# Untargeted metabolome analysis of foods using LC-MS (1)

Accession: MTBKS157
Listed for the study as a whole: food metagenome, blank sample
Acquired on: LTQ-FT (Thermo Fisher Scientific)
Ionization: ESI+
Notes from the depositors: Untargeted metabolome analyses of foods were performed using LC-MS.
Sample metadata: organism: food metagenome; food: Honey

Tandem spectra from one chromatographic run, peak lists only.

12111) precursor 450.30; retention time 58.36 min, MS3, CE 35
435.2664 (47), 380.4155 (28), 305.4119 (100), 304.4599 (11), 275.1649 (97), 274.4441 (13), 248.1041 (19), 247.2856 (75), 234.2105 (55), 233.1982 (40), 218.0644 (23), 217.2675 (30), 204.1097 (50), 203.1392 (31), 189.1656 (9), 147.0601 (44), 129.1349 (14)

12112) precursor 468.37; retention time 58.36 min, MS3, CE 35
451.4851 (26), 348.2173 (11), 322.1759 (23), 317.0597 (13), 305.0226 (10), 292.3816 (9), 275.2326 (12), 248.1917 (19), 234.0684 (100), 204.0982 (44), 147.1281 (8), 144.9541 (6)

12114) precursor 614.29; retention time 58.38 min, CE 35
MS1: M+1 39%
596.3629 (3), 468.3237 (67), 450.3250 (100), 443.0458 (4), 438.3598 (39), 420.3593 (88)

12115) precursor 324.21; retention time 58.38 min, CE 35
268.1962 (100), 212.1622 (4)

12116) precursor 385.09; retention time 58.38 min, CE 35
375.6971 (4), 367.1528 (100), 366.4013 (18), 354.3237 (4), 349.0227 (42), 343.9540 (4), 337.1149 (10), 325.0392 (73), 311.2094 (4), 301.2892 (3), 297.1362 (6), 295.7480 (5), 294.9305 (77), 276.9146 (42), 265.0078 (11), 259.0879 (13), 255.1382 (7), 246.9458 (6)

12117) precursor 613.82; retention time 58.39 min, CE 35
595.3878 (6), 582.0925 (9), 468.3030 (55), 450.3474 (100), 438.4244 (31), 420.4415 (69)

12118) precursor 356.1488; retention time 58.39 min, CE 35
338.1667 (100), 325.0402 (3), 310.1989 (6), 150.0869 (3)

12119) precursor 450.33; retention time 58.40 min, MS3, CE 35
305.2539 (100), 304.2822 (10), 275.3587 (13), 247.4901 (28), 246.8885 (33), 236.4855 (19), 234.1272 (57), 233.1544 (75), 218.3194 (16), 217.2541 (58), 204.2934 (17), 203.0185 (37)

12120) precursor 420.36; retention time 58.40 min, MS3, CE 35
275.2289 (53), 272.9887 (11), 217.1445 (100), 204.2306 (54), 203.1714 (55)

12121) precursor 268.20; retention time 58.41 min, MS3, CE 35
252.1985 (3), 212.0779 (100)

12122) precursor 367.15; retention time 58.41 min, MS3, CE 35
349.1500 (100), 337.1899 (18), 331.3038 (7), 318.5052 (6), 307.0314 (8), 277.0307 (21), 210.2840 (7), 205.2424 (3), 157.0602 (3)

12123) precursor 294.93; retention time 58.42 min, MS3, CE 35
286.2232 (91), 277.1815 (100)

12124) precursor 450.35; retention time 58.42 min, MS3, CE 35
305.2036 (16), 260.4970 (13), 248.5425 (13), 247.0806 (17), 234.2420 (23), 233.1763 (100), 218.1197 (8)

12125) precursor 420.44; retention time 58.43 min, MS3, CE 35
299.2208 (33), 275.2592 (69), 274.2186 (21), 218.1836 (10), 216.9238 (62), 204.2660 (100), 203.2940 (34), 147.0434 (27)

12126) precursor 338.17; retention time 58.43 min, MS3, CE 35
320.2750 (14), 310.1814 (100), 293.1335 (4), 292.1954 (34), 290.2913 (3), 249.1395 (8)

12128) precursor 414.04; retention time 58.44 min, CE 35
396.3843 (15), 395.3989 (27), 363.1389 (4), 325.2003 (7), 324.0826 (100), 294.1786 (11)

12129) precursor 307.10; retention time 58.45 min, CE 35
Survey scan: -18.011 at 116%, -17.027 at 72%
290.0417 (4), 289.0424 (100), 271.1262 (11), 266.0454 (8), 261.2371 (8), 253.1602 (8), 247.2962 (9), 245.0318 (5), 229.0051 (3), 217.9385 (5), 211.1868 (5), 183.0972 (7), 162.8908 (4), 161.0592 (5), 153.0037 (5), 144.9343 (46), 121.1618 (4), 105.0240 (8)

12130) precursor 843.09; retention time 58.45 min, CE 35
825.2324 (100), 824.1662 (36), 798.2914 (22), 752.9334 (70), 743.5897 (37), 696.9052 (20), 538.1114 (80), 422.1700 (49)

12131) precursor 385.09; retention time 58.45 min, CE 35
370.2089 (5), 367.2018 (80), 366.4140 (9), 349.2078 (16), 325.0723 (66), 294.9272 (100), 293.3051 (8), 276.9718 (19), 264.9235 (14), 195.1010 (13)

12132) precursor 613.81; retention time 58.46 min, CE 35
597.1472 (4), 596.5036 (7), 595.1201 (14), 582.4241 (4), 581.8035 (4), 487.1036 (5), 485.3600 (8), 468.3899 (68), 450.4069 (95), 438.3679 (37), 433.2745 (6), 420.3588 (100), 410.0268 (3), 407.0239 (8), 380.2559 (3), 315.0605 (4), 217.2616 (8), 203.9105 (4)

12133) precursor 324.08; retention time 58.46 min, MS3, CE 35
306.0308 (55), 288.0231 (85), 270.0564 (19), 264.0506 (16), 257.7555 (5), 233.9685 (100), 227.9395 (6), 215.7299 (15), 212.0106 (22), 203.8665 (44), 197.9078 (10), 152.7188 (7)

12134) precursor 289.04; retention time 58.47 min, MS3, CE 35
271.0391 (100), 260.9463 (34), 258.8184 (5), 253.1903 (20), 247.0862 (7), 243.0257 (20), 232.2319 (8), 230.7099 (6), 229.3763 (4), 227.2160 (7), 222.9397 (10), 210.8569 (5), 181.0860 (18), 177.1111 (8), 168.9311 (5), 167.1719 (5), 165.0179 (5), 145.1610 (6)

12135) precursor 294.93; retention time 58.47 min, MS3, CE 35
276.9244 (100), 265.0878 (20), 246.8042 (6), 233.2686 (19), 205.1302 (9), 198.7511 (8)

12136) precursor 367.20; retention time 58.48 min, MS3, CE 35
349.0738 (100), 339.2514 (4), 337.1143 (13), 330.8568 (9), 325.0683 (4), 321.3859 (4), 319.3316 (4), 318.6265 (4), 307.2346 (17), 291.2358 (3), 283.0351 (6), 277.0964 (25), 267.3940 (4), 259.1333 (16), 251.0977 (4)

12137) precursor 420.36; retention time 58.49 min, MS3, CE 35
275.2602 (92), 274.0842 (29), 217.1885 (53), 204.0604 (15), 203.1490 (100)

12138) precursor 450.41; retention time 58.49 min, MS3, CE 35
435.3917 (26), 365.4707 (5), 358.8932 (17), 304.9065 (41), 275.2477 (21), 274.3626 (16), 247.0891 (35), 234.1282 (6), 233.1891 (44), 217.1947 (100), 204.2856 (23), 203.2618 (11), 177.2259 (18)

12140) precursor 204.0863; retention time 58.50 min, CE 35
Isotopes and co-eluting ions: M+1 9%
186.1014 (27), 168.0128 (100), 156.0486 (18), 150.0509 (10), 143.9649 (18), 137.9992 (30), 126.0287 (23), 113.8985 (52), 95.9469 (10)

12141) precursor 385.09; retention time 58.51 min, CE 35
367.3471 (44), 366.7462 (100), 349.0103 (70), 338.2184 (4), 337.0203 (6), 335.7541 (7), 331.1045 (4), 324.9547 (59), 323.3935 (3), 311.1100 (5), 307.0564 (8), 301.0532 (3), 294.8995 (96), 276.8412 (36), 269.0092 (4), 265.1952 (10), 259.0806 (12)

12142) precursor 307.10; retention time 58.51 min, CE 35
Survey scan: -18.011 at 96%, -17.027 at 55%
290.1531 (4), 288.9776 (100), 279.1691 (10), 276.9170 (5), 271.0682 (32), 270.2769 (5), 261.1572 (17), 253.0368 (5), 246.9786 (7), 242.9124 (4), 241.1161 (7), 207.1557 (5), 201.2104 (4), 183.0573 (5), 181.0483 (4), 163.0133 (5), 144.9627 (33), 127.0875 (5)

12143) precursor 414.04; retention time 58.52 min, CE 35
396.1991 (36), 395.2437 (100), 379.3089 (14), 367.7928 (5), 351.1537 (23), 349.3624 (5), 340.3036 (15), 339.3357 (6), 324.0977 (90), 311.3741 (8), 308.1923 (9), 301.0284 (4), 292.3087 (5), 239.2234 (5), 216.9055 (5), 203.1995 (9), 189.0395 (6), 181.1122 (7)

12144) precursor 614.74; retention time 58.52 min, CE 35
524.7440 (6), 469.2654 (6), 468.2957 (23), 452.4870 (4), 451.4694 (11), 450.3428 (69), 438.2566 (18), 421.3867 (11), 420.3008 (100)

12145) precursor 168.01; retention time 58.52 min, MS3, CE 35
149.9949 (95), 137.9110 (32), 126.9245 (22), 125.9282 (56), 124.1313 (3), 109.9480 (100), 97.9536 (7)

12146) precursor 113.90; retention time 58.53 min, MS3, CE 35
95.9375 (100)

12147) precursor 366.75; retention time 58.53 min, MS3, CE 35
349.1945 (100), 348.0021 (27), 337.1229 (13), 319.2391 (20), 307.2394 (11), 283.2419 (21), 277.0166 (7), 259.0126 (15), 240.1514 (18), 238.3400 (14), 197.5958 (21)

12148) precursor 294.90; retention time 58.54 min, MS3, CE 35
285.5656 (87), 280.9177 (76), 277.0852 (100), 265.2091 (64), 174.9334 (31)

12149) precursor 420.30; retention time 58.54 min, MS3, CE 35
275.3618 (9), 232.3022 (5), 219.2905 (16), 217.2496 (100), 205.1440 (4), 204.2591 (25), 203.1771 (38), 147.2487 (12)

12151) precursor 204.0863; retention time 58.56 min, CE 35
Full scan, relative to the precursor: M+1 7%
186.0062 (32), 167.9962 (100), 156.0142 (19), 150.0198 (6), 143.9274 (13), 138.0015 (25), 125.9308 (26), 113.8737 (63), 95.9113 (15)

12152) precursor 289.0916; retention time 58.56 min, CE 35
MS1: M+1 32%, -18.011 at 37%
279.8892 (28), 270.9811 (100), 253.2172 (21), 249.0901 (3), 243.1010 (11), 223.1068 (4), 208.0647 (6), 199.9923 (12), 181.2069 (6), 145.0100 (18), 126.8839 (30), 109.1299 (3)

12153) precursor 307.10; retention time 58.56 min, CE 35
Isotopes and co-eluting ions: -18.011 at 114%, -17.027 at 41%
289.2011 (100), 278.9913 (34), 271.0997 (24), 265.0804 (13), 261.1868 (6), 257.8133 (5), 256.9160 (7), 249.2302 (6), 247.9317 (26), 247.0735 (7), 231.0782 (7), 224.9060 (9), 216.9987 (24), 213.1978 (6), 211.1204 (9), 208.1863 (6), 150.8942 (10), 144.9190 (16)

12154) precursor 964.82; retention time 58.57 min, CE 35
957.6722 (57), 922.3359 (29), 866.5739 (100), 853.5557 (74), 846.8185 (36), 833.6271 (21), 808.2106 (18), 785.7153 (28), 772.5024 (27), 630.4036 (8), 588.6718 (16)

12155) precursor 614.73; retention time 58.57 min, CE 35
597.4885 (4), 469.4863 (21), 468.2089 (31), 450.3384 (100), 443.2540 (4), 438.3378 (19), 421.4833 (9), 420.4050 (90), 330.2324 (8), 305.2760 (4), 284.3427 (4)

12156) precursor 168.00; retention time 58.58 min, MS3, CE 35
150.0014 (77), 138.0186 (20), 127.0519 (6), 125.9101 (57), 109.9071 (100)

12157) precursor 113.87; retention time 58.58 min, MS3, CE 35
95.9763 (100)

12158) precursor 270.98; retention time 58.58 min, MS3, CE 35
253.1664 (100), 215.1548 (65)

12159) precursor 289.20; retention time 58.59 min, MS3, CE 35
270.9846 (54), 260.9148 (13), 253.1610 (70), 243.1400 (19), 227.1689 (10), 217.0168 (28), 211.1065 (100), 207.3524 (10), 205.7242 (55), 204.9893 (9), 192.9155 (36), 153.1315 (14), 149.1199 (17), 117.2753 (12)

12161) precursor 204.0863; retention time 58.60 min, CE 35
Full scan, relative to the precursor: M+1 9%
186.0284 (37), 167.9743 (100), 161.9636 (3), 156.0425 (23), 150.0365 (9), 143.9158 (12), 137.9691 (31), 126.0300 (26), 113.9266 (59), 95.9175 (21)

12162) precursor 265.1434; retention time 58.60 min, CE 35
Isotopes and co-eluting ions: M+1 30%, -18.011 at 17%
247.0315 (100), 235.2479 (7), 229.1553 (34), 219.0136 (37), 209.1156 (6), 205.1707 (18), 203.0857 (5), 201.1902 (5), 187.2159 (23), 182.1581 (4), 181.0682 (4), 170.1987 (4), 163.0032 (12), 152.9547 (4)

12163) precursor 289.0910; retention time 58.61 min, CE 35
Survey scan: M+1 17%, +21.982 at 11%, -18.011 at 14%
280.7732 (10), 280.0407 (24), 271.0855 (100), 252.9503 (27), 243.0960 (8), 235.1245 (8), 230.0632 (4), 227.0928 (6), 223.0566 (5), 211.0749 (8), 200.0081 (10), 163.0565 (4), 151.1624 (4), 145.0449 (11), 126.9837 (53), 108.8488 (4)

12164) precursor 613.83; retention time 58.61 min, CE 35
599.7109 (21), 596.3727 (21), 595.2713 (19), 582.4318 (18), 574.2134 (23), 554.4600 (17), 553.6460 (17), 468.2736 (100), 461.4938 (36), 450.2652 (96), 443.2958 (20), 438.2764 (34), 437.2427 (12), 420.4062 (87), 396.0228 (14), 385.2897 (19), 366.1967 (28), 268.2179 (12)

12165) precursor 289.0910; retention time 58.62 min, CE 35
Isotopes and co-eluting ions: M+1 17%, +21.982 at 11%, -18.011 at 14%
281.0428 (11), 272.1355 (8), 200.0664 (100), 191.0113 (5), 128.1195 (4)

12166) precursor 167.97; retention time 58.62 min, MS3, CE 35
150.0478 (90), 139.9957 (8), 138.0730 (35), 126.8700 (7), 125.9583 (72), 124.0120 (5), 109.9160 (100), 107.8035 (7), 97.9175 (8), 80.9545 (3), 70.1418 (8)

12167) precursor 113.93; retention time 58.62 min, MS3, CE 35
95.9832 (100)

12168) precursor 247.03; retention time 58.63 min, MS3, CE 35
229.1185 (100), 219.1741 (36), 210.9482 (7), 205.0739 (6), 202.9820 (9), 201.0765 (69), 191.2495 (3), 189.4868 (8), 186.9664 (48), 176.9009 (11), 163.1799 (20), 160.9816 (20), 158.8663 (25), 148.9808 (8), 135.1466 (8)

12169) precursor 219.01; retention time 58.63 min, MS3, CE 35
201.0127 (40), 190.0596 (36), 189.3276 (28), 173.0421 (62), 171.0000 (13), 163.0465 (100), 161.2047 (7), 159.1315 (20), 153.0878 (13), 144.9624 (12), 135.2101 (21), 111.1133 (6), 82.9019 (16)

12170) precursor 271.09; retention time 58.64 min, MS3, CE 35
253.1183 (100), 243.3895 (31), 242.4177 (38), 234.9648 (34), 211.0081 (33), 205.2024 (22), 192.9929 (8), 188.8577 (8), 173.2127 (51), 165.1832 (18), 84.9818 (17)

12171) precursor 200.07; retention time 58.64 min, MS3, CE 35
191.6542 (4), 191.0508 (100), 175.3512 (3), 170.0287 (25), 167.1583 (3), 162.1082 (4), 161.1166 (12), 155.0478 (28), 148.1121 (5)

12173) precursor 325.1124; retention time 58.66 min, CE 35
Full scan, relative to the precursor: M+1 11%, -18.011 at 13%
307.2429 (20), 288.7854 (100), 270.8820 (23), 269.1780 (39), 268.1523 (72), 252.9943 (10), 229.1098 (3), 222.8427 (6), 199.0112 (5), 162.9293 (8), 144.8100 (7)

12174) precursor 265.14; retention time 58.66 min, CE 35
247.1042 (100), 229.1440 (44), 222.9808 (6), 219.0807 (19), 209.1671 (7), 204.9697 (12), 203.1811 (6), 201.0270 (7), 187.1485 (14), 181.0329 (26), 174.9730 (4), 163.2046 (13), 109.0741 (4)

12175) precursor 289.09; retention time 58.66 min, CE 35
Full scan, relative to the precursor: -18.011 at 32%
280.8718 (5), 279.8722 (8), 271.1309 (100), 261.0454 (7), 253.1342 (16), 243.1118 (4), 240.8599 (4), 235.1608 (5), 223.1211 (9), 199.2167 (13), 193.1721 (6), 191.1450 (13), 175.0461 (4), 171.1339 (3), 144.9581 (9), 126.9967 (57)

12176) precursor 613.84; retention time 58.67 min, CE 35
595.8082 (13), 595.0167 (76), 582.2389 (17), 577.0425 (6), 567.1243 (6), 523.0489 (19), 496.8215 (6), 488.8564 (5), 468.4438 (45), 467.3353 (30), 463.1276 (10), 450.2858 (55), 449.2799 (5), 438.4687 (94), 422.8165 (5), 420.3830 (100), 399.3110 (11), 300.8812 (19)

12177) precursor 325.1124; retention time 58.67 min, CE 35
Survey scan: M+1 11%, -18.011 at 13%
308.3039 (23), 307.3140 (4), 298.2427 (12), 296.1115 (3), 291.2260 (3), 289.9427 (100), 272.1538 (31), 270.3306 (16), 269.0289 (40), 263.2119 (8), 262.1847 (15), 260.2784 (3), 253.8785 (10), 236.1535 (5), 215.0366 (7), 200.0538 (6), 194.0977 (4)

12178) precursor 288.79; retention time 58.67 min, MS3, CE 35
253.2754 (100), 176.3625 (33), 126.9456 (35), 108.6616 (21), 94.6966 (39)

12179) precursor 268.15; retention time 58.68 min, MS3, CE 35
252.1068 (6), 212.0768 (100)

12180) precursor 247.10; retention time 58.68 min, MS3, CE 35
229.1828 (100), 219.1126 (38), 210.9836 (4), 205.0537 (19), 203.0090 (10), 201.1383 (45), 188.9771 (9), 188.1441 (6), 187.1422 (76), 173.0701 (6), 163.0022 (13), 159.0326 (3), 149.1450 (4), 145.1315 (4), 135.0137 (4)

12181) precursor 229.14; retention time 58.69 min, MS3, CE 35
211.1080 (3), 201.1074 (100), 186.9642 (16), 173.0383 (11)

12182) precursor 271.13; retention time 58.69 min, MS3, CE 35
253.1380 (100), 243.0083 (23), 235.1941 (9), 225.1207 (17), 223.1805 (11), 211.1665 (32), 192.9357 (9), 179.2183 (26), 177.1350 (5), 171.0687 (27), 169.1322 (16), 147.0499 (16), 137.0577 (22), 127.1055 (12), 120.9326 (10)

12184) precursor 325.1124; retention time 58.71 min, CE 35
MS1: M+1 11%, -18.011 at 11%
307.0134 (20), 288.7994 (95), 270.9601 (17), 269.2156 (37), 268.1452 (100), 258.8871 (11), 252.9974 (5), 212.1595 (3), 162.9051 (8), 144.8860 (7)

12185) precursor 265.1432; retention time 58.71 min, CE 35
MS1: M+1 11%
247.1395 (100), 235.2021 (12), 229.1335 (43), 219.0527 (22), 209.0684 (6), 205.0108 (17), 201.0842 (11), 187.1339 (22), 181.1334 (21), 163.0520 (20), 124.9324 (3)

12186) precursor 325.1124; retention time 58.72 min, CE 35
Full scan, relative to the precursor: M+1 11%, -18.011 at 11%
308.0247 (31), 298.2889 (7), 289.8484 (95), 280.1907 (8), 279.0802 (4), 276.2914 (5), 272.0537 (13), 270.2752 (20), 269.2136 (100), 268.1649 (35), 254.0692 (17), 248.0891 (7), 236.1921 (8), 229.1029 (5), 211.8228 (3)

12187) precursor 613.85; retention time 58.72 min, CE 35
596.0764 (23), 595.1983 (48), 577.5452 (11), 569.3782 (17), 555.5074 (15), 553.1365 (14), 541.4986 (23), 526.1999 (10), 523.7678 (19), 468.3831 (75), 450.5078 (100), 443.2802 (47), 438.6751 (15), 420.4244 (86), 382.2532 (10), 365.2062 (12), 318.1617 (12), 275.1837 (12)

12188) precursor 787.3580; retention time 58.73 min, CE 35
778.4150 (5), 653.9673 (3), 642.2521 (8), 641.3807 (100), 623.4024 (45), 550.9355 (3)

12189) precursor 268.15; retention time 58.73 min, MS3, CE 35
253.1376 (4), 252.2523 (7), 212.1482 (100), 185.3481 (7), 184.3594 (16)

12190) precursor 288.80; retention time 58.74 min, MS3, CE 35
271.3448 (100)

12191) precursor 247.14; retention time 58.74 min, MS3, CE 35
229.0580 (93), 219.1672 (51), 217.2282 (13), 214.9820 (15), 203.3025 (13), 200.9451 (19), 187.1966 (100), 185.1318 (9), 163.0323 (15), 160.3446 (29), 158.8396 (39), 152.7952 (22), 144.9795 (17), 135.0420 (42)
